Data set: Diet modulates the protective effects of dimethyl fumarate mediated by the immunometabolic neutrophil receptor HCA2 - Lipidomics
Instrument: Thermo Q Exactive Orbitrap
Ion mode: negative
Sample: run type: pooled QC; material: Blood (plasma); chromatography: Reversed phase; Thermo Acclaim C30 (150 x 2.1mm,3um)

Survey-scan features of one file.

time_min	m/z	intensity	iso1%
12.61	1940.1690	4.7e4	119
12.61	1604.4764	4.7e4	-
12.61	1414.5288	4.4e4	75
12.61	1390.4773	3.8e4	84
12.61	725.5599	3.5e4	-
12.61	1482.5147	3.2e4	-
12.61	1458.4629	3.1e4	84
12.61	2008.1509	3.1e4	152
12.61	1326.5038	3.0e4	-
12.61	1550.5053	3.0e4	-
12.64	1237.5754	4.3e4	48
12.64	811.6087	3.5e4	-
12.64	1305.5625	2.9e4	-
12.71	1277.8133	8.5e4	74
12.71	892.6461	7.7e4	57
12.71	1632.9587	3.5e4	68
12.71	1496.8863	3.4e4	78
12.71	501.4329	3.0e4	-
12.71	2266.4854	2.8e4	142
12.73	897.6354	2.6e5	61
12.73	1658.8408	2.3e5	85
12.73	769.6252	1.8e5	63
12.73	965.6225	1.7e5	53
12.73	1033.6107	1.2e5	48
12.73	564.5380	1.1e5	32
12.73	1101.5975	9.3e4	54
12.73	1726.8286	7.5e4	84
12.73	1536.8805	6.9e4	54
12.73	1455.3811	6.0e4	-
12.73	1169.5848	5.9e4	61
12.73	919.9102	5.8e4	84
12.73	714.5114	4.7e4	-
12.73	600.5151	4.1e4	-
12.73	879.6064	3.5e4	-
12.73	1604.8708	3.4e4	86
12.73	932.6781	3.3e4	-
12.76	610.5435	1.6e5	35
12.76	906.6259	9.0e4	47
12.76	953.9043	5.6e4	-
12.76	885.9155	4.9e4	75
